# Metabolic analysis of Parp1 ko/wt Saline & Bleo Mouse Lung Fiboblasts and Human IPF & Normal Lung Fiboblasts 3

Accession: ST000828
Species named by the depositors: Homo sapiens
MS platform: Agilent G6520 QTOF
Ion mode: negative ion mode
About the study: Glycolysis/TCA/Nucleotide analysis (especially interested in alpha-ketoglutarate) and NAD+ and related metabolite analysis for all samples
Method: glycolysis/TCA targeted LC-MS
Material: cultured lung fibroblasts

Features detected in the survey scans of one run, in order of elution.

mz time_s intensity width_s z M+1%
209.933 1691 9.4e2 103 - -
312.173 1691 7.8e2 10 - -
1036.043 1692 5.8e2 10 - -
121.032 1693 1.0e3 27 - -
357.929 1693 6.6e2 18 - -
994.025 1693 6.0e2 31 - -
271.159 1695 8.8e2 28 - -
248.042 1696 1.3e3 16 - -
130.088 1696 7.7e2 43 - -
209.066 1697 5.6e2 7 - -
199.165 1698 8.0e2 7 - -
288.908 1699 1.2e3 41 - -
339.030 1699 7.9e2 9 - -
1008.000 1700 9.2e2 32 - -
709.939 1700 7.2e2 22 - -
417.073 1700 6.4e2 36 - -
263.055 1701 9.7e2 8 - -
271.086 1701 6.5e2 25 - -
312.169 1702 1.4e3 10 - -
347.011 1702 7.0e2 16 - -
152.932 1702 6.9e2 10 - -
233.923 1703 8.6e2 64 - -
234.926 1703 7.4e2 7 - -
195.032 1703 7.0e2 25 - -
470.250 1703 6.2e2 6 - -
292.890 1704 6.0e2 73 - -
941.002 1705 8.8e2 18 - -
171.137 1706 1.4e3 31 - -
309.173 1706 8.5e2 49 - -
177.041 1706 6.9e2 9 - -
248.041 1707 1.0e3 10 - -
174.989 1707 7.3e2 19 - -
423.090 1708 6.6e2 23 - -
199.168 1709 7.1e2 12 - -
347.006 1709 6.5e2 23 - -
312.908 1710 9.0e2 42 - -
150.936 1710 6.2e2 25 - -
234.922 1711 7.5e2 24 - -
274.053 1713 1.0e3 11 - -
312.172 1713 9.8e2 40 - -
325.015 1713 7.8e2 6 - -
1008.003 1714 9.7e2 25 - -
897.018 1714 6.4e2 64 - -
233.922 1715 1.1e3 22 - -
209.936 1715 7.4e2 9 - -
113.020 1715 6.6e2 10 - -
435.082 1715 6.3e2 15 - -
357.930 1717 6.7e2 26 - -
1177.236 1717 6.2e2 20 - -
116.074 1717 6.1e2 19 - -
225.076 1717 5.8e2 13 - -
332.915 1718 6.0e2 16 - -
271.087 1723 8.6e2 13 - -
271.155 1723 8.1e2 23 - -
269.249 1723 6.6e2 15 - -
279.232 1723 6.0e2 23 - -
305.020 1724 1.2e3 49 - -
994.032 1724 6.1e2 30 - -
941.007 1724 6.0e2 19 - -
174.990 1726 7.7e2 6 - -
281.248 1727 1.2e3 30 - -
325.015 1728 9.0e2 14 - -
603.955 1729 6.9e2 41 - -
183.004 1729 6.7e2 13 - -
152.932 1729 6.0e2 11 - -
330.921 1731 1.3e3 33 - -
209.066 1731 7.8e2 13 - -
316.061 1731 5.7e2 45 - -
417.069 1732 7.6e2 7 - -
423.091 1732 6.3e2 26 - -
128.034 1733 1.5e3 120 - -
284.266 1733 1.4e3 54 - -
121.035 1733 1.1e3 10 - -
223.021 1733 6.7e2 35 - -
336.896 1733 6.3e2 15 - -
185.152 1735 6.3e2 9 - -
345.089 1735 6.3e2 70 - -
271.159 1736 1.0e3 12 - -
288.909 1736 9.9e2 60 - -
265.146 1736 8.7e2 75 - -
176.984 1736 6.6e2 9 - -
234.923 1736 6.3e2 21 - -
1080.008 1736 5.7e2 33 - -
171.137 1741 1.5e3 64 - -
299.000 1741 8.0e2 10 - -
269.243 1741 6.1e2 7 - -
332.913 1741 5.6e2 29 - -
709.941 1741 5.6e2 23 - -
603.955 1742 6.3e2 19 - -
227.200 1743 1.3e3 41 - -
728.994 1743 1.3e3 90 - -
274.050 1743 1.1e3 40 - -
1008.009 1743 8.7e2 27 - -
347.008 1743 7.4e2 17 - -
305.248 1743 7.3e2 13 - -
129.091 1743 7.2e2 63 - -
725.508 1743 6.8e2 17 - -
242.177 1743 6.8e2 9 - -
715.974 1743 6.5e2 25 - -
1177.237 1743 6.4e2 40 - -
345.005 1743 5.9e2 11 - -
327.013 1743 5.6e2 34 - -
417.075 1744 7.6e2 24 - -
249.973 1745 5.6e2 14 - -
142.021 1746 5.8e2 15 - -
155.944 1748 7.5e2 13 - -
1080.010 1748 5.7e2 25 - -
339.027 1749 6.5e2 26 - -
250.038 1749 6.0e2 30 - -
330.918 1751 1.0e3 67 - -
171.101 1752 9.7e2 96 - -
92.927 1752 8.1e2 9 - -
262.061 1752 6.4e2 24 - -
351.222 1752 6.4e2 28 - -
269.244 1753 6.9e2 13 - -
146.022 1753 6.4e2 5 - -
253.216 1755 1.5e3 60 - -
281.245 1755 1.3e3 12 - -
305.018 1755 1.2e3 23 - -
151.051 1755 8.0e2 18 - -
199.168 1755 7.8e2 26 - -
129.087 1755 5.8e2 7 - -
155.946 1756 6.5e2 26 - -
309.172 1759 7.9e2 12 - -
312.173 1759 7.7e2 11 - -
271.157 1760 8.5e2 63 - -
209.070 1760 7.6e2 14 - -
269.248 1760 7.6e2 10 - -
116.927 1760 6.3e2 47 - -
316.061 1760 6.2e2 54 - -
312.170 1761 9.8e2 34 - -
265.148 1761 8.5e2 19 - -
325.016 1762 8.8e2 23 - -
174.990 1762 8.0e2 7 - -
113.021 1762 7.0e2 44 - -
305.246 1762 6.0e2 22 - -
603.961 1762 5.8e2 6 - -
1010.022 1762 5.6e2 53 - -
715.969 1764 6.6e2 22 - -
279.231 1764 6.6e2 71 - -
195.033 1764 5.7e2 4 - -
417.070 1765 8.0e2 26 - -
271.084 1765 7.8e2 22 - -
152.935 1765 5.9e2 17 - -
724.486 1765 5.8e2 30 2 62
274.051 1767 1.1e3 114 - -
151.054 1767 8.9e2 5 - -
417.075 1768 6.0e2 6 - -
211.066 1769 6.3e2 15 - -
257.235 1769 6.2e2 6 - -
150.935 1769 5.7e2 13 - -
250.979 1769 5.6e2 38 - -
128.035 1770 1.4e3 15 - -
138.019 1770 5.8e2 21 - -
234.921 1771 6.5e2 15 - -
357.929 1771 5.7e2 34 - -
129.091 1773 9.6e2 76 - -
345.086 1774 7.9e2 37 - -
209.932 1774 7.7e2 39 - -
423.093 1774 5.9e2 16 - -
1034.989 1775 1.1e3 170 - -
309.176 1775 7.3e2 11 - -
174.987 1776 8.8e2 16 - -
608.104 1776 6.8e2 21 - -
978.975 1777 8.4e2 181 - -
941.009 1778 7.6e2 8 - -
284.268 1779 1.2e3 25 - -
223.020 1779 6.7e2 30 - -
195.030 1779 6.2e2 13 - -
177.043 1780 7.5e2 16 - -
286.102 1780 5.7e2 12 - -
325.013 1781 9.0e2 16 - -
725.504 1781 7.2e2 13 - -
603.959 1781 6.9e2 33 - -
288.912 1782 6.9e2 10 - -
281.247 1783 1.3e3 50 - -
968.996 1783 7.9e2 32 - -
177.039 1783 7.8e2 7 - -
195.901 1784 6.3e2 9 - -
242.175 1786 6.8e2 10 - -
112.985 1787 6.8e2 28 - -
312.907 1788 1.1e3 89 - -
345.090 1788 6.6e2 11 - -
250.038 1788 6.4e2 25 - -
199.170 1789 8.7e2 24 - -
209.069 1789 7.4e2 22 - -
176.990 1789 7.3e2 7 - -
262.063 1789 6.1e2 9 - -
999.013 1789 5.9e2 30 - -
332.913 1789 5.6e2 26 - -
305.246 1789 5.6e2 20 - -
978.969 1790 8.6e2 10 - -
339.029 1790 6.5e2 23 - -
171.102 1791 8.9e2 10 - -
152.932 1791 7.3e2 30 - -
309.171 1791 6.5e2 18 - -
347.010 1793 7.4e2 21 - -
269.246 1795 6.3e2 6 - -
298.999 1796 9.3e2 24 - -
1036.064 1796 5.9e2 36 - -
